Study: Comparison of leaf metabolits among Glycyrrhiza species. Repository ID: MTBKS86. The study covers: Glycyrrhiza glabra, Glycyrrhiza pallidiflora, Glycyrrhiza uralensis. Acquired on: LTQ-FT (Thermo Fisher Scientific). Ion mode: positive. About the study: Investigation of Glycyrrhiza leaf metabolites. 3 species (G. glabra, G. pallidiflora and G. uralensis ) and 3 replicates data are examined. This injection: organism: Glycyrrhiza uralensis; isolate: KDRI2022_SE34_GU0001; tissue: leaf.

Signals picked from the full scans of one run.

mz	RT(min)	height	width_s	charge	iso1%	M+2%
721.417	41.31	1.9e4	22	-	-	-
811.405	41.31	1.6e4	10	-	-	-
790.460	41.33	3.2e4	10	1	51	-
376.028	41.33	2.3e4	10	-	-	-
819.410	41.33	1.9e4	8	-	-	-
458.254	41.35	4.6e4	4	-	-	-
883.471	41.35	3.4e4	19	1	56	-
918.508	41.35	1.7e4	16	-	-	-
1025.568	41.35	1.6e4	10	-	-	-
1070.600	41.38	1.7e4	8	-	-	-
463.209	41.40	1.5e4	8	-	-	-
301.071	41.42	7.6e4	4	1	18	-
458.254	41.44	7.3e4	7	1	29	-
593.267	41.44	2.9e4	32	1	61	-
1088.863	41.44	2.3e4	6	-	-	-
206.045	41.44	1.7e4	5	-	-	-
378.025	41.44	1.7e4	12	-	-	-
359.743	41.44	1.6e4	20	-	-	-
732.235	41.46	4.5e4	9	2	87	-
910.298	41.46	3.2e4	9	-	-	-
554.171	41.51	3.3e4	10	2	84	-
539.581	41.51	1.5e4	17	-	-	-
358.142	41.53	5.7e4	7	-	-	-
399.145	41.53	2.9e4	8	-	-	-
551.284	41.53	2.8e4	7	-	-	-
1083.541	41.55	9.1e4	11	1	72	22
774.451	41.55	2.6e4	9	-	-	-
1105.523	41.55	2.3e4	11	1	65	-
957.470	41.57	9.5e4	17	1	53	16
381.206	41.57	4.2e4	5	-	-	-
676.392	41.57	1.9e4	14	-	-	-
952.490	41.57	1.8e4	15	-	-	-
774.424	41.60	2.1e4	11	1	50	-
681.347	41.60	1.8e4	16	-	-	-
641.355	41.60	1.6e4	12	-	-	-
329.139	41.62	5.0e4	14	-	-	-
385.119	41.62	4.3e4	8	1	17	-
952.452	41.62	1.8e4	9	-	-	-
899.467	41.62	1.7e4	12	1	64	-
397.201	41.64	4.4e4	7	-	-	-
415.212	41.64	3.5e4	11	1	23	-
378.025	41.64	1.9e4	14	-	-	-
1042.568	41.64	1.5e4	18	-	-	-
1023.488	41.64	1.5e4	12	1	53	-
416.243	41.66	6.3e4	10	-	-	-
379.039	41.66	3.3e4	31	-	-	-
371.103	41.66	1.9e4	8	-	-	-
382.210	41.66	1.9e4	10	-	-	-
380.033	41.69	7.3e4	16	1	18	-
372.116	41.69	3.5e4	11	-	-	-
397.202	41.71	6.5e4	8	1	14	12
1036.609	41.71	3.1e4	16	1	62	-
458.255	41.71	2.0e4	10	-	-	-
819.410	41.73	5.1e4	8	1	41	-
593.289	41.73	4.9e4	24	1	44	-
811.422	41.73	3.7e4	34	-	-	-
1041.564	41.73	2.9e4	19	-	-	-
814.409	41.73	2.8e4	7	1	49	-
814.437	41.73	2.4e4	8	1	70	-
679.332	41.73	2.0e4	12	-	-	-
1007.494	41.73	1.9e4	12	1	62	-
939.460	41.73	1.8e4	17	-	-	-
713.261	41.73	1.7e4	23	-	-	-
1119.730	41.73	1.7e4	18	-	-	-
830.452	41.73	1.7e4	15	-	-	-
593.253	41.76	4.6e4	65	-	-	-
315.152	41.76	3.2e4	8	1	23	-
421.199	41.76	3.0e4	11	-	-	-
609.294	41.76	2.8e4	33	1	41	-
1123.726	41.76	1.8e4	39	-	-	-
398.205	41.76	1.6e4	18	-	-	-
811.448	41.78	4.8e4	12	1	43	-
467.280	41.78	4.2e4	8	1	32	-
803.416	41.78	2.2e4	8	-	-	-
991.499	41.78	2.1e4	8	1	66	-
811.922	41.78	1.8e4	21	-	-	-
355.118	41.80	6.9e4	7	1	20	-
327.159	41.80	6.2e4	5	1	17	-
775.470	41.80	5.8e4	25	-	-	-
765.439	41.80	4.9e4	8	1	57	-
779.379	41.80	3.7e4	10	1	29	-
739.429	41.80	3.2e4	28	1	43	-
405.204	41.80	3.2e4	8	-	-	-
315.153	41.80	2.7e4	8	1	28	-
806.493	41.80	1.8e4	11	-	-	-
383.204	41.80	1.7e4	8	-	-	-
975.495	41.80	1.7e4	8	-	-	-
674.377	41.80	1.5e4	12	-	-	-
779.406	41.82	3.4e4	8	-	-	-
247.097	41.82	2.7e4	7	-	-	-
721.418	41.82	1.9e4	24	-	-	-
259.092	41.82	1.9e4	10	-	-	-
309.998	41.85	6.1e4	41	-	-	-
331.082	41.85	2.1e4	9	-	-	-
623.344	41.85	2.0e4	24	-	-	-
594.268	41.85	1.8e4	14	-	-	-
384.218	41.85	1.5e4	8	-	-	-
416.236	41.85	1.5e4	15	-	-	-
379.188	41.87	6.7e4	10	-	-	-
693.348	41.87	4.2e4	11	1	38	-
